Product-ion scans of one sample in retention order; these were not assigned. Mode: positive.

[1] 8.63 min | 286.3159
284.293   1000
145.102   285
268.303   262
243.228   228
280.278   178
244.229   164
272.177   158
162.081   138
139.046   134
213.155   134
147.116   131
167.142   131
251.239   131
280.168   131
284.257   127
162.005   121
284.200   121
220.932   114

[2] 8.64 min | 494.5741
288.922   1000
135.152   791
364.225   791
158.967   687
428.211   672
446.895   672
285.237   627
342.682   612
369.230   612
429.357   612
492.523   612
133.068   597
357.112   597
444.177   567
215.103   552
307.268   552
324.149   552
356.916   537
445.183   537
430.913   508
492.366   463
226.950   418

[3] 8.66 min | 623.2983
550.253   1000
559.232   759
504.241   701
549.243   655
551.258   655
532.237   523
476.220   494
533.246   494
531.238   471
605.275   466
490.235   408
463.200   402
485.229   391
560.238   368
475.213   362
489.889   362
463.291   351
607.293   345
267.080   333
559.367   328
606.270   328
552.270   322
548.234   310
503.237   305
619.403   305
516.243   299
347.217   293
440.254   287

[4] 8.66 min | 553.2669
525.363   1000
527.378   849
542.911   414
495.355   401
442.353   329
444.356   322
175.095   316
447.403   309
222.094   303
405.717   289
428.655   289
220.103   276
525.413   270
321.692   263
360.312   263
310.254   256
361.253   256
526.125   250
526.998   250
283.066   243
444.297   243
517.297   243
277.119   237
374.306   237
493.343   237
506.270   237
521.302   237
495.303   211

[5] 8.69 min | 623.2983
531.238   1000
551.261   604
559.234   549
550.249   534
503.243   382
549.242   373
605.278   347
533.248   327
476.214   323
504.248   281
577.242   264
552.267   253
521.250   246
532.242   192
557.393   190
606.282   174
515.235   166
485.241   157
553.266   155
451.217   153
536.236   148
534.255   144
477.231   142
523.230   142
595.255   137
253.094   135
460.221   131
486.236   131

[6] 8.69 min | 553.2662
525.366   1000
527.382   781
495.353   650
190.084   461
220.100   359
550.322   262
399.237   257
551.650   243
375.215   238
188.074   218
191.091   218
528.987   218
164.038   214
325.296   214
327.122   214
335.177   204
541.733   204
472.365   199
515.329   199
134.057   194
206.111   194
220.927   194
188.110   184
394.261   184
491.290   184
203.105   180
272.285   180
152.067   175

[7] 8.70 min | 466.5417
365.266   1000
133.100   810
242.282   778
221.087   746
366.279   746
157.065   683
427.254   683
135.115   667
180.156   619
428.107   603
187.090   588
193.019   588
411.353   588
464.950   588
319.126   571
391.193   571
224.229   556
275.120   556
275.192   556

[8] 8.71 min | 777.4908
650.379   1000
651.376   795
553.323   398
278.171   386
708.100   369
547.237   352
185.042   347
579.452   307
469.283   301
373.252   290
200.967   284
523.385   278
551.281   278
536.835   273
333.207   267
457.722   267
617.380   267
387.266   256
470.276   256
128.144   250
319.116   250
482.202   250
627.784   250
277.200   244
436.188   244
194.091   239
362.925   239
467.370   239

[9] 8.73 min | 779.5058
777.476   1000
469.276   486
651.382   290
650.376   202
333.212   198
552.282   128
551.279   114
681.409   101
470.281   100
211.206   74
469.205   73
285.244   71
776.524   64
777.350   62
313.272   60
471.285   60
615.611   59
467.369   53
288.122   52
370.267   52
553.326   52
278.189   51
159.965   48
538.265   48
158.964   47
551.357   47
245.072   46
267.124   46

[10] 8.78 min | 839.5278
681.410   1000
682.417   430
805.513   360
736.468   296
373.116   293
569.323   258
836.577   245
362.926   239
837.532   229
729.292   223
497.302   220
447.152   218
837.488   212
430.910   207
566.900   204
385.183   202
806.506   199
541.307   196
251.109   188
494.568   188
795.453   167
793.480   161
239.241   153
505.208   151
675.361   148
212.066   145
837.415   143
823.514   140

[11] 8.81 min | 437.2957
377.265   1000
235.129   414
300.264   348
435.300   332
378.906   321
155.106   309
185.152   299
188.099   287
371.178   260
383.882   260
379.212   254
322.896   249
216.050   243
107.087   238
235.236   238
319.393   238
366.269   238
367.880   238
377.467   238
95.080   232
272.735   232
236.132   227
288.921   221
390.335   221
146.961   216
367.289   216
370.247   216
392.201   216

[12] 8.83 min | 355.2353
331.306   1000
353.280   275
314.293   268
332.304   264
313.295   196
325.291   186
190.040   175
225.851   175
147.082   171
352.882   157
123.068   154
160.130   146
289.151   146
316.290   146
338.331   146
99.057   143
315.297   143
349.139   143
245.238   139
311.276   139
265.212   136
161.133   132
218.915   132
260.903   132
139.145   129
180.965   129
194.961   129
159.128   125

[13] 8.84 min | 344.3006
344.296   1000
155.109   244
279.235   234
284.304   206
105.071   196
123.094   196
169.024   196
229.998   196
287.088   191
177.090   182
169.083   177
205.054   167
233.224   167

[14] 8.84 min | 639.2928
538.260   1000
565.243   790
451.211   724
479.376   624
285.237   533
465.229   509
480.376   500
503.250   452
521.252   433
492.210   405
523.235   343
525.178   338
155.114   333
537.270   324
413.207   319
181.104   252
92.982   248
123.125   248
149.134   248
538.307   243
475.261   238
493.260   238
617.357   238
109.107   233
455.117   233
235.146   224
547.255   224
248.095   219

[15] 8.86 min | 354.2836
329.865   1000
245.228   981
332.313   981
178.901   902
313.279   824
352.289   824
157.105   804
131.090   765
338.850   765
274.276   706
283.251   687
331.308   687
323.115   647
314.284   608

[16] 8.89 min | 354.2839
331.302   1000
313.295   785
165.013   582
195.207   557
288.921   557
222.931   544
332.300   507
99.068   494
100.071   481
295.283   481
313.170   456
313.206   443
352.294   443

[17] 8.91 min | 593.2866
533.251   1000
534.248   614
591.356   490
575.434   366
590.378   361
460.218   356
226.952   283
352.896   283
283.009   268
478.267   263
389.199   258
591.275   258
177.134   242
447.222   242
82.918   237
205.155   237
460.297   237
418.232   232
446.213   232
463.267   232
243.936   227
344.061   227
488.203   222
581.297   217
125.098   211
252.202   211
277.180   211
333.209   211

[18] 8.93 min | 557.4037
525.368   1000
495.345   706
527.384   610
555.334   500
529.394   486
526.365   480
220.091   397
528.371   377
554.258   377
510.826   370
260.111   336
360.293   329
194.110   322
226.081   322
162.938   308
288.933   308
159.080   302
430.734   302
327.213   288
195.141   281
221.103   281
284.293   281
190.083   274
277.117   274
520.348   274
554.862   274
250.111   267
370.305   267

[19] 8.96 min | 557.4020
525.362   1000
526.378   927
424.897   802
553.824   760
210.128   625
275.040   562
493.344   552
219.109   531
220.100   531
292.142   531
351.059   500
508.276   500
538.477   500
216.919   489
220.937   489
415.189   489
555.381   489
471.263   479
473.915   479
526.339   479
222.094   448
331.087   448
554.815   437
537.351   427
480.886   417
177.113   406
205.110   406
303.209   406

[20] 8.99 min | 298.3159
228.232   1000
229.232   194
257.285   104
231.236   96
288.314   96
158.154   88
244.216   88
207.001   86
258.272   86
267.182   82
269.147   82
152.996   80
165.031   78
102.089   76
72.965   75
185.005   73
199.069   73
227.090   73
226.227   71
241.214   71
296.331   69
251.135   63
296.192   57

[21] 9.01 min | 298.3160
228.233   1000
139.998   185
260.201   179
229.236   170
111.082   145
158.168   139
278.209   134
210.215   131
266.955   131
195.784   125
230.254   122
177.166   119
231.052   119
194.974   116
207.976   116
269.203   116
65.884   114
197.900   111
280.232   108
296.332   108
145.138   105
211.226   105
216.922   105
149.126   102
217.885   102
95.086   99

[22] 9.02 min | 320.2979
251.116   1000
252.122   417
274.138   360
267.128   312
258.125   253
237.105   240
229.108   220
280.123   205
244.110   162
250.108   155
161.152   145
223.092   145
294.121   145
179.143   140
236.095   140
242.115   137
278.205   137
228.072   135
94.077   132
215.088   118
201.096   115
268.149   113
278.106   113
187.131   110
252.911   110
229.086   103
298.126   103
204.085   100

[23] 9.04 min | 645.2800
537.226   1000
538.231   326
581.226   315
627.251   315
582.215   293
489.255   260
473.318   249
601.280   249
464.397   243
500.227   232
551.272   232
158.967   227
461.284   227
472.249   227
536.978   227
91.905   215
301.079   215
403.396   215
301.217   210
470.247   210
539.219   210
556.246   210
624.352   210
226.956   204
480.376   204
483.190   204
572.197   204
506.848   199

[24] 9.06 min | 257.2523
201.179   1000
237.223   1000
159.134   937
131.107   779
103.076   706
103.094   611
255.252   568
149.134   558
143.111   527
121.101   516
219.212   505
145.121   495
97.100   484
187.170   474
255.274   474
124.120   463
133.103   463
167.142   463
117.092   453
215.199   453
125.134   442
97.070   432
118.091   421
135.115   421
181.181   421
181.161   411
139.112   400
153.127   400

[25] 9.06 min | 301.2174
299.307   1000
257.243   972
259.253   815
258.249   750
240.242   557
156.888   379
275.252   350
132.122   336
239.236   314
241.245   307
299.065   307
104.061   286
138.134   271
153.159   271
265.172   264
276.266   264
222.228   257
171.115   250

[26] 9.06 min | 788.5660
437.269   1000
758.540   830
562.326   820
137.107   660
279.162   620
563.330   610
303.234   590
643.474   570
786.463   570
309.260   560
569.344   510
707.428   510
365.314   500
785.482   500
253.158   460
363.208   460
499.233   460
403.296   450
438.336   450
451.095   450
575.411   450
404.404   440
422.350   440
375.305   430
532.957   430
615.502   430
276.346   420
333.180   420

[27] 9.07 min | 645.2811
537.224   1000
555.231   522
627.270   433
538.244   368
501.209   299
211.198   289
232.094   284
110.107   264
308.144   264
257.081   254
487.680   254
643.419   254
581.221   249
397.315   244
557.246   239
565.381   239
181.090   229
510.233   229
530.263   229
302.217   224
584.428   224
558.248   219
578.422   219
582.226   219
165.121   214
264.117   214
371.282   214
404.348   214

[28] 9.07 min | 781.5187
779.492   1000
469.272   445
778.487   360
470.282   275
335.217   204
777.468   204
553.298   173
508.532   135
551.276   102
619.457   100
667.409   98
415.348   96
636.913   96
164.074   95
491.273   95
393.188   93
227.052   91
549.144   89
470.124   87
295.154   85
314.077   85
389.286   85
486.349   85
554.302   83
722.440   83
137.095   82
277.214   82
746.420   82

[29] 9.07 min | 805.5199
805.510   1000
803.490   585
495.294   253
493.269   186
675.372   182
676.371   182
565.304   173
497.303   171
693.418   164
552.427   155
333.200   151
331.217   149
469.280   140
636.379   131
551.425   126
401.146   122
496.294   122
715.404   122
133.114   120
695.444   120
697.448   117
633.196   104
195.096   102
719.325   102
93.066   100
201.037   100
559.429   100
177.087   98

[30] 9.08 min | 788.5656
643.478   1000
562.326   982
758.542   590
437.273   528
531.279   373
532.257   373
784.517   373
786.429   373
494.561   360
757.540   342
786.387   335
786.473   335
787.018   335
785.497   323
521.309   317
644.483   317
696.129   317
469.270   304
247.133   298
361.159   292
612.470   292
110.099   286
597.193   286
777.005   286
481.267   280
404.352   273
413.842   273
598.459   273

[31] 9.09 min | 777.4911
469.278   1000
470.281   257
553.299   227
285.242   160
550.271   125
549.263   115
211.205   98
331.185   89
471.283   75
551.270   70
775.466   61
97.027   59
667.403   56
335.220   54
286.239   52
619.457   47
679.401   47
709.235   47
332.187   46
447.286   46
479.363   46
497.301   44
175.051   43
145.050   43
616.434   43
223.141   42
243.086   40
129.128   40

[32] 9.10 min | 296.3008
257.248   1000
239.238   374
275.259   186
258.252   182
279.267   135
261.256   122
219.209   92
187.169   86
97.100   83
149.130   83
163.145   80
240.247   77
121.100   74
229.810   71
139.108   70
186.128   67
276.271   64
137.133   62
142.123   61
285.194   61
280.271   59
224.224   58
117.090   55
103.074   54
262.281   54
138.139   52
240.223   51
100.109   50

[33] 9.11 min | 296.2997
257.247   1000
239.237   239
275.257   183
261.259   134
135.121   118
228.230   88
149.132   86
255.287   71
280.275   66
117.094   65
153.166   62
240.241   62
104.079   58
226.960   58
109.101   57
144.142   56
157.123   56
111.118   54
137.136   54
95.087   53
110.107   52
139.112   52
141.091   52
100.075   51
195.212   51
221.228   51
237.219   50
254.287   50

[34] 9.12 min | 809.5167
809.506   1000
469.280   231
363.215   122
364.210   121
234.124   110
581.290   110
627.485   102
806.475   93
390.339   85
539.157   81
161.061   80
56.892   78
179.074   76
806.574   76
181.045   75
433.010   75
331.207   73
301.213   71
350.254   71
514.314   71
182.104   70
285.241   70
345.185   70
432.314   70
647.520   70
363.914   68
431.260   68
470.279   68

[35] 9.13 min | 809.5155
424.318   1000
806.507   975
469.275   792
805.517   784
363.211   767
807.513   717
184.079   700
470.279   508
653.395   500
637.198   475
805.462   442
226.949   417
807.501   417
447.150   392
674.401   392
410.264   383
451.311   383
469.756   383
261.068   375
470.377   375
723.402   375
319.240   367
467.362   367
146.111   358
498.436   358
656.213   358
656.402   358
197.089   350

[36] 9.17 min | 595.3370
593.274   1000
533.251   385
534.249   189
462.241   107
492.252   102
460.217   99
493.251   94
271.316   91
448.217   88
177.100   87
564.859   87
593.451   87
421.242   82
431.219   79
404.214   75
566.290   75
592.372   75
364.103   73
432.673   72
533.334   72
144.097   68
250.098   68
283.062   68
461.230   68
408.242   67
590.623   65
417.167   64
436.711   64

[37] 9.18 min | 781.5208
779.490   1000
469.274   319
603.447   283
778.474   255
563.229   200
777.471   128
553.294   125
335.218   114
285.240   110
233.153   101
470.273   101
415.148   95
626.859   95
444.281   92
472.911   92
479.386   92
627.369   92
684.243   92
448.208   90
314.273   88
414.236   88
442.864   88
736.518   88
681.407   86
554.282   84
123.091   83
350.109   83
692.469   83

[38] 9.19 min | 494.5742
226.952   1000
104.133   858
96.053   655
307.749   584
165.062   524
491.427   524
349.111   512
171.918   488
208.142   488
444.742   488
223.059   464
445.389   441
177.116   429
413.301   417
492.544   381

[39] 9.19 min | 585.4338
553.402   1000
523.388   511
583.279   482
555.410   411
147.116   383
258.186   383
222.099   355
235.148   355
398.215   340
220.092   333
441.144   333
556.419   333
582.427   333
257.230   319
442.324   319
299.127   305
436.188   305
517.138   305
189.080   298
167.054   291
180.098   291
310.910   291
451.132   277
583.400   277
177.090   270
557.427   262
128.954   255
419.209   255

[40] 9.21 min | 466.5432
337.261   1000
166.083   754
395.377   677
241.839   631
412.856   616
186.946   585
433.125   585

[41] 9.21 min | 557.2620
557.254   1000
555.432   114
171.079   96
471.259   91
510.205   87
164.030   83
210.120   83
245.745   78
301.175   74
554.252   74
236.138   72
275.206   72
279.109   72
432.682   72
555.359   72
95.082   69
554.551   69
155.081   67
228.033   67
357.066   67
378.267   67
470.253   67
257.119   65
513.280   65
485.270   63
504.865   63
513.375   63
555.245   62

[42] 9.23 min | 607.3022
533.252   1000
535.268   625
536.272   511
534.259   421
461.234   249
460.228   193
327.227   183
462.241   119
519.229   100
434.241   94
506.228   94
487.267   84
507.227   80
561.276   80
448.214   75
520.240   75
506.259   69
551.389   68
604.397   65
433.200   63
605.398   63
447.219   61
505.217   61
579.281   58
537.269   57
435.266   56
536.333   56
434.154   55

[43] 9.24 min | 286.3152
284.293   1000
286.311   380
248.244   121
179.978   80
102.094   74
144.147   68
212.127   59
266.266   59
145.097   56
203.199   56
284.703   56
153.124   55
130.887   50
149.131   50
178.172   50
157.143   49

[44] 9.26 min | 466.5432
106.033   1000
242.196   961
339.217   941
139.037   880
464.286   880
251.110   860
264.221   860
395.284   860
124.039   841
199.969   800
130.066   780
185.030   780
242.281   761
253.111   761
313.175   761
179.215   740
339.162   740
365.279   740
464.338   740
93.070   720
305.123   720
373.276   720
395.314   700
464.527   700
243.945   600

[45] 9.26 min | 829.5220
519.296   1000
450.336   727
827.469   667
243.082   626
451.335   616
335.261   606
591.314   596
719.427   596
521.289   566
647.375   566
453.220   525
691.413   525
373.105   505
539.245   485
409.213   475
520.290   475
88.040   465
227.055   465
257.154   465
609.410   465
687.406   465
809.505   465
179.151   454
451.348   454
469.314   454
498.331   454
734.428   444
743.430   444

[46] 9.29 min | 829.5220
743.442   1000
450.332   855
783.461   747
195.003   684
784.475   658
373.110   595
452.339   456
519.295   449
661.402   449
701.423   405
811.504   386
483.332   380
704.401   380
592.320   361
703.443   361
203.057   348
744.462   342
591.302   329
812.493   323
407.259   316
578.301   310
165.121   304
184.075   304
227.124   304
549.251   304
744.411   304
44.915   298
140.116   298

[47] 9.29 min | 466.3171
152.986   1000
410.208   938
249.099   765
354.304   765
145.100   734
263.125   687
271.091   687
217.101   656
242.282   656
370.232   656
156.064   641
463.750   641
312.196   609
341.787   609
464.513   578
463.326   562
285.237   547
435.706   547
450.335   547

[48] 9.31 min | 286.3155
284.293   1000
140.111   243
244.182   216

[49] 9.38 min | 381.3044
381.300   1000
109.102   137
379.316   49
239.235   40
315.237   40
127.115   37
189.166   36
269.149   34
246.052   32
317.204   30
150.093   29
194.983   29
243.956   29
128.957   29
231.207   27
359.211   27
358.182   26
110.105   25
349.292   25
147.946   24
226.954   24
296.295   24
322.093   24
379.211   24
269.191   23
365.332   23
95.084   23
300.176   23

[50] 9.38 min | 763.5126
469.288   1000
148.127   645
226.957   635
535.284   552
670.463   486
362.929   449
607.291   449
229.139   430
211.198   421
301.080   421
470.296   402
173.140   393
594.809   393
361.270   383
447.296   374
237.106   365
416.356   365
266.147   355
184.890   346
399.203   346
541.319   346
759.481   346
478.139   337
698.381   337
207.151   327
251.202   327
292.263   327
387.241   327

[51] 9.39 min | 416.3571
416.352   1000
205.242   34
404.918   32
373.269   31
267.273   29
364.249   28
135.053   27
328.216   27
315.134   26
406.245   25
350.129   23
136.070   23
172.113   22

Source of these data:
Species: Cyanobacteria
MS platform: maXis
Preparation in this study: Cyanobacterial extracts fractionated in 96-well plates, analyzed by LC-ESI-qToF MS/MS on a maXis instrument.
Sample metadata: method: LC-ESI-qToF MS/MS, maXis
Project: Cyanobacteria
